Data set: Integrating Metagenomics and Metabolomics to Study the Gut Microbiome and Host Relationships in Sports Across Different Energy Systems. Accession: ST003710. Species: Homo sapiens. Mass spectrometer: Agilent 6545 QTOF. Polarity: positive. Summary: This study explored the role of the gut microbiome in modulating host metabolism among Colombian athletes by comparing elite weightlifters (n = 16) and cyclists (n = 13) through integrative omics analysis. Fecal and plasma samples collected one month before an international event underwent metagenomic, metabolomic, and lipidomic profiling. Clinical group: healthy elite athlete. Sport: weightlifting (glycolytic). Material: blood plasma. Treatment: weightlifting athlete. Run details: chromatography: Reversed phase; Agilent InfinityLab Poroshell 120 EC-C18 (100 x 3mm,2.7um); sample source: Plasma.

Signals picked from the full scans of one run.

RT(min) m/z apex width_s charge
0.67 116.071 6.7e3 7 -
0.67 104.071 6.3e3 10 -
0.67 123.044 6.3e3 4 -
0.67 133.091 4.4e3 9 -
0.67 324.001 4.4e3 6 -
0.67 607.160 3.7e3 7 -
0.67 915.226 3.7e3 6 1
0.67 130.050 3.3e3 13 -
0.67 142.050 3.0e3 6 -
0.67 923.219 2.7e3 5 -
0.67 287.056 2.6e3 7 -
0.67 264.988 2.5e3 8 -
0.67 133.101 2.4e3 10 -
0.67 636.106 2.2e3 6 -
0.67 383.967 2.1e3 5 -
0.67 162.078 1.9e3 11 -
0.67 115.069 1.8e3 9 -
0.67 950.177 1.7e3 7 -
0.67 123.055 1.7e3 5 -
0.67 162.088 1.5e3 8 -
0.67 115.079 1.5e3 9 -
0.67 115.087 1.3e3 9 -
0.69 968.144 8.0e3 6 1
0.69 901.237 6.7e3 8 1
0.69 294.133 6.5e3 11 -
0.69 134.045 6.1e3 10 -
0.69 88.039 5.8e3 10 -
0.69 188.079 4.8e3 9 -
0.69 609.147 4.0e3 8 -
0.69 928.196 4.0e3 6 1
0.69 189.087 3.5e3 13 -
0.69 146.045 3.4e3 8 -
0.69 143.082 2.6e3 11 -
0.69 203.102 2.5e3 11 -
0.69 1005.082 2.0e3 7 1
0.69 339.975 1.7e3 7 -
0.69 647.101 1.4e3 6 -
0.71 187.072 9.0e3 13 -
0.71 235.093 7.4e3 11 -
0.71 872.185 2.2e3 8 1
0.71 171.022 1.9e3 5 -
0.71 351.014 1.6e3 11 -
0.71 760.034 1.5e3 13 1
0.71 342.016 1.4e3 9 -
0.72 983.104 5.4e3 8 1
0.72 691.013 3.3e3 17 -
0.72 231.055 1.5e3 15 -
0.72 662.059 1.5e3 15 -
0.72 647.021 1.4e3 11 -
0.74 247.122 6.0e3 6 -
0.74 112.099 5.5e3 20 -
0.74 129.066 2.6e3 9 -
0.74 258.030 1.7e3 18 -
0.74 289.061 1.6e3 8 -
0.74 136.931 1.5e3 11 -
0.74 300.024 1.4e3 28 -
0.74 1081.076 1.3e3 6 -
0.74 955.154 1.2e3 8 -
0.75 97.076 2.3e3 9 -
0.75 99.092 2.1e3 19 -
0.75 114.971 1.6e3 12 -
0.75 100.039 1.6e3 11 -
0.75 115.979 1.3e3 17 -
0.77 161.088 5.8e3 8 -
0.77 174.008 2.9e3 10 -
0.79 133.008 8.3e3 4 -
0.79 224.129 6.5e3 9 1
0.79 114.997 6.0e3 5 -
0.79 113.035 6.0e3 3 -
0.79 85.029 5.6e3 6 -
0.79 133.032 5.0e3 3 -
0.79 142.086 4.1e3 4 -
0.79 113.964 4.1e3 7 -
0.79 150.058 2.9e3 5 -
0.79 110.035 2.9e3 3 -
0.79 463.087 2.2e3 5 -
0.79 229.999 2.1e3 18 -
0.79 130.087 2.1e3 5 -
0.79 157.006 1.9e3 32 -
0.79 187.018 1.5e3 3 -
0.79 142.991 1.4e3 7 -
0.79 199.017 1.4e3 14 -
0.80 241.155 6.9e3 10 -
0.80 243.006 5.0e3 28 -
0.80 111.008 3.3e3 4 -
0.80 248.150 2.7e3 3 -
0.80 100.076 2.6e3 5 -
0.80 139.003 2.1e3 3 -
0.80 70.065 1.9e3 8 -
0.80 693.023 1.8e3 28 1
0.82 107.049 8.8e3 4 -
0.82 118.065 8.3e3 4 -
0.82 109.065 7.5e3 4 -
0.82 114.075 6.7e3 16 -
0.82 527.083 6.4e3 4 1
0.82 103.055 5.9e3 5 -
0.82 137.060 5.4e3 4 -
0.82 108.081 3.2e3 3 -
0.82 105.045 3.0e3 5 -
0.82 174.076 2.0e3 4 -
0.82 344.015 1.9e3 6 -
0.82 261.058 1.8e3 4 -
0.82 307.113 1.6e3 3 -
0.84 819.175 3.2e3 4 -
0.84 117.057 3.1e3 4 -
0.84 90.903 1.6e3 13 -
0.84 111.092 1.4e3 23 -
0.85 692.019 3.5e3 32 -
0.89 136.039 7.1e3 5 -
0.90 154.049 7.0e3 5 -
0.90 276.144 5.9e3 5 -
0.90 108.044 4.5e3 5 -
0.92 110.060 2.6e3 6 -
0.92 113.107 1.6e3 26 -
0.92 257.113 1.6e3 6 -
0.94 822.107 1.7e3 4 1
0.94 769.192 1.4e3 7 1
0.95 477.104 9.3e3 5 1
0.95 317.116 3.0e3 6 -
0.95 86.096 1.5e3 9 -
0.95 316.100 1.4e3 5 -
0.97 142.086 3.0e3 8 1
0.99 144.102 2.2e3 5 -
0.99 85.029 2.2e3 6 -
1.00 159.065 3.9e3 5 -
1.00 75.946 2.3e3 22 -
1.00 127.050 1.6e3 5 -
1.02 158.962 1.5e3 6 -
1.04 262.165 4.9e3 6 1
1.04 114.066 4.3e3 21 -
1.05 166.072 2.1e3 6 -
1.07 129.013 1.7e3 3 -
1.13 106.942 3.0e3 21 -
1.15 97.008 2.2e3 5 -
1.15 170.914 2.1e3 37 -
1.17 151.062 5.8e3 7 -
1.17 294.155 1.8e3 7 -
1.18 71.929 4.1e3 64 -
1.18 174.113 1.8e3 4 -
1.20 110.035 2.3e3 6 -
1.20 137.045 1.8e3 6 -
1.27 132.088 5.6e3 24 -
1.28 367.151 1.9e3 6 -
1.32 247.108 1.4e3 7 -
1.33 112.051 4.6e3 7 -
1.33 192.066 1.5e3 7 -
1.35 120.044 4.7e3 5 -
1.35 136.076 3.8e3 6 -
1.35 154.061 1.5e3 6 -
1.35 174.055 1.3e3 7 -
1.37 146.060 6.2e3 7 -
1.37 117.057 2.7e3 8 -
1.37 209.092 2.7e3 6 -
1.38 102.046 8.1e3 6 -
1.38 121.105 6.2e3 6 -
1.38 121.065 4.8e3 7 -
1.38 104.068 2.7e3 6 -
1.38 102.066 1.3e3 6 -
1.38 104.086 1.3e3 6 -
1.40 131.049 8.8e3 6 -
1.40 105.070 6.0e3 5 1
1.40 149.060 2.9e3 6 -
1.40 511.089 2.7e3 6 1
1.40 79.054 2.6e3 6 -
1.40 303.024 2.1e3 23 -
1.40 104.077 2.0e3 6 -
1.40 119.090 1.9e3 10 -
1.41 121.096 6.9e3 8 -
1.41 222.113 1.6e3 7 -
1.46 165.055 1.7e3 13 -
1.48 106.943 3.0e3 59 -
1.50 105.935 4.2e3 61 -
1.50 120.102 2.0e3 5 -
1.50 290.159 1.7e3 5 -
1.53 235.093 2.6e3 6 -
1.53 122.054 1.6e3 21 -
1.61 128.951 1.3e3 8 -
1.63 98.961 2.3e3 95 -
1.68 181.072 4.1e3 7 -
1.70 93.984 2.2e3 12 -
1.70 138.066 1.6e3 6 -
1.71 225.132 1.3e3 10 -
1.78 180.088 5.2e3 7 -
1.79 384.115 2.6e3 7 -
1.79 77.039 1.6e3 6 -
1.79 72.961 1.3e3 433 -
1.81 60.987 6.4e3 274 -
1.84 55.935 3.1e3 49 -
1.84 87.924 1.6e3 9 -
1.88 173.081 3.4e3 7 -
1.88 84.937 1.4e3 16 -
1.89 132.078 1.7e3 11 -
1.89 110.060 1.3e3 7 -
1.91 97.007 2.0e3 7 -
1.91 121.029 1.3e3 5 -
1.94 70.942 3.1e3 10 -
1.94 303.026 1.2e3 5 -
1.96 67.998 1.4e3 8 -
1.99 98.060 2.2e3 7 -
2.01 122.054 2.0e3 17 -
2.03 76.943 1.4e3 11 -
2.04 93.070 1.5e3 3 -
2.06 88.932 9.4e3 103 1
2.12 156.974 1.4e3 18 -
2.12 79.006 1.3e3 66 -
2.14 73.945 6.3e3 63 -
2.14 303.024 1.4e3 19 -
2.16 195.113 5.1e3 5 -
2.17 132.077 1.2e3 13 -
2.27 100.956 1.9e3 17 -
2.29 132.045 2.0e3 6 -
2.36 184.076 3.7e3 5 -
2.36 202.086 1.8e3 4 -
2.36 156.081 1.8e3 4 -
2.44 136.062 1.7e3 6 -
2.45 105.070 2.8e3 9 -
2.45 243.053 2.0e3 6 -
2.45 160.110 1.8e3 8 -
2.47 189.100 5.5e3 5 -
2.47 103.054 5.3e3 6 -
2.47 116.050 5.2e3 4 -
2.47 463.107 4.1e3 4 -
2.47 127.054 3.7e3 6 -
2.47 550.100 3.2e3 5 1
2.47 147.076 3.1e3 5 -
2.47 147.086 2.6e3 5 -
2.47 141.057 2.5e3 5 -
2.47 637.236 2.2e3 4 -
2.47 128.050 1.9e3 10 -
2.47 409.187 1.8e3 4 -
2.47 754.189 1.7e3 5 -
2.47 145.107 1.5e3 4 -
2.47 157.076 1.4e3 7 -
2.47 147.097 1.4e3 5 -
2.47 140.049 1.3e3 7 -
2.47 91.054 1.3e3 4 -
2.49 77.039 2.8e3 7 -
2.49 158.084 1.5e3 7 -
2.50 316.085 1.4e3 13 -
2.57 140.107 2.6e3 4 -
2.62 959.964 2.2e3 15 1
2.62 119.090 1.4e3 6 -
2.67 261.145 2.2e3 4 -
2.69 90.948 8.1e3 296 -
2.70 132.045 6.0e3 5 -
2.77 157.044 1.2e3 6 -
2.78 102.091 3.1e3 12 -
2.78 485.359 1.7e3 23 1
2.78 297.031 1.3e3 4 -
2.78 173.039 1.3e3 5 -
2.80 100.956 1.3e3 29 -
2.80 162.055 1.2e3 8 -
2.82 89.940 2.5e3 46 -
2.82 77.941 1.4e3 7 -
2.83 302.196 1.3e3 14 -
2.85 244.155 3.0e3 4 -
2.87 106.992 3.0e3 34 -
2.88 346.010 2.5e3 11 -
2.88 97.953 1.6e3 5 -
2.88 86.060 1.3e3 6 -
2.90 134.060 5.0e3 4 -
2.90 132.045 4.6e3 6 -
2.90 133.052 3.5e3 5 -
2.90 106.065 1.8e3 4 -
2.90 73.938 1.5e3 24 -
2.93 99.959 1.7e3 120 -
2.95 143.073 5.9e3 5 -
2.95 142.065 3.1e3 5 -
2.95 117.057 3.0e3 4 -
2.95 115.054 3.0e3 5 -
2.95 160.075 2.2e3 17 -
2.95 117.070 2.1e3 8 -
2.95 132.080 1.4e3 9 -
2.97 170.060 4.8e3 5 1
2.97 88.952 1.4e3 54 -
3.02 283.175 1.3e3 5 -
3.02 119.089 1.2e3 23 -
3.03 72.954 2.4e3 434 -
3.03 197.129 2.1e3 4 -
3.03 99.958 1.7e3 22 -
3.05 120.081 2.5e3 4 -
3.08 206.916 1.3e3 7 -
3.10 114.091 1.2e3 6 -
3.11 246.171 6.6e3 5 -
3.16 110.071 2.2e3 3 -
3.16 173.040 1.5e3 5 -
3.23 105.044 7.0e3 4 -
3.23 95.049 4.7e3 4 -
3.23 70.942 2.7e3 23 -
3.23 202.048 2.3e3 4 -
3.23 187.097 1.6e3 4 -
3.23 293.191 1.6e3 7 -
3.23 383.081 1.2e3 4 -
3.25 102.091 3.9e3 11 -
3.25 222.112 1.5e3 39 -
3.26 585.375 9.6e3 11 1
3.26 123.117 2.0e3 8 -
3.28 156.975 1.3e3 4 -
3.30 202.108 2.8e3 10 -
3.30 193.138 1.6e3 9 -
3.31 71.940 2.7e3 8 -
3.31 316.213 1.3e3 5 -
3.33 136.076 9.4e3 4 -
3.33 147.077 7.9e3 5 -
3.33 102.056 2.9e3 7 -
3.33 307.087 2.5e3 4 -
3.33 275.048 2.0e3 5 -
3.33 274.040 1.8e3 4 -
3.35 265.119 7.8e3 4 1
3.35 303.074 6.6e3 4 1
3.35 129.066 5.7e3 4 -
3.35 84.045 4.8e3 5 -
3.35 101.071 1.6e3 5 -
3.38 327.201 1.8e3 7 -
3.38 165.055 1.8e3 9 -
3.38 73.938 1.4e3 15 -
3.44 174.185 1.9e3 14 -
3.54 67.998 1.2e3 4 -
3.56 100.957 1.4e3 7 -
3.56 225.132 1.3e3 24 -
3.61 599.389 1.8e3 5 -
3.61 340.260 1.5e3 22 -
3.64 84.938 1.5e3 5 -
3.66 371.228 3.1e3 6 -
3.66 164.070 2.2e3 3 -
3.66 148.040 1.3e3 7 -
3.68 221.080 2.5e3 4 -
3.68 388.254 1.9e3 7 -
3.73 112.099 1.3e3 7 -
3.74 130.065 1.5e3 9 -
3.76 75.974 1.4e3 7 -
3.79 346.010 3.7e3 6 -
3.79 194.973 3.0e3 5 -
3.79 179.987 2.5e3 4 -
3.79 197.040 2.3e3 3 -
3.79 164.015 2.0e3 4 -
3.79 178.978 1.8e3 6 -
3.79 220.005 1.7e3 5 -
3.79 347.016 1.6e3 5 -
3.79 389.175 1.4e3 4 -
3.81 206.048 4.3e3 4 -
3.81 102.092 2.3e3 12 -
3.82 599.390 2.4e3 5 1
3.84 75.936 1.3e3 5 -
3.86 173.107 1.5e3 17 -
3.91 432.281 5.4e3 5 -
3.91 415.254 2.4e3 4 -
3.94 212.119 9.3e3 4 -
3.94 119.061 1.5e3 6 -
3.97 243.006 1.3e3 7 -
4.02 98.951 1.3e3 4 -
4.06 149.024 1.3e3 4 -
4.07 130.065 3.5e3 5 -
4.12 459.280 2.5e3 6 -
4.14 476.306 6.2e3 4 1
4.14 99.958 1.4e3 55 -
4.17 122.054 1.7e3 18 -
4.17 156.974 1.2e3 15 -
4.20 699.407 3.5e3 7 1
4.24 453.344 6.5e3 5 1
4.24 733.833 1.7e3 3 -
4.25 180.021 2.9e3 3 -
4.27 281.106 1.9e3 4 -
4.30 121.072 1.4e3 232 -
4.32 520.333 8.3e3 5 1
4.37 70.942 2.5e3 35 -
4.39 77.941 1.6e3 5 -
4.47 260.186 6.4e3 3 -
4.47 120.081 1.4e3 7 -
4.47 103.055 1.3e3 4 -
4.50 453.344 1.0e4 4 1
4.50 564.359 9.3e3 3 1
4.52 109.101 3.5e3 4 -
4.55 119.089 1.6e3 5 -
4.55 102.013 1.4e3 13 -
4.55 460.274 1.3e3 3 -
4.57 89.940 2.1e3 13 -
4.58 99.958 1.3e3 9 -
4.62 130.065 4.0e3 5 -
4.65 97.008 2.2e3 6 -
4.67 608.386 5.4e3 4 -
4.67 128.951 1.4e3 6 -
4.68 566.428 6.6e3 4 1
4.68 102.092 1.5e3 30 -
4.70 120.081 1.2e3 6 -
4.72 239.092 7.0e3 4 -
4.73 304.212 7.6e3 4 -
4.73 179.071 5.1e3 4 -
4.73 193.086 4.8e3 4 -
4.73 117.935 2.2e3 9 -
4.73 165.055 1.9e3 6 -
4.73 79.007 1.3e3 37 -
4.76 504.301 2.5e3 4 -
4.78 304.154 1.4e3 9 -
4.80 151.024 1.2e3 8 -
4.81 149.045 2.0e3 5 -
4.81 652.411 1.8e3 6 -
4.85 302.197 2.3e3 4 -
4.88 400.217 1.6e3 5 -
5.00 103.054 2.7e3 5 -
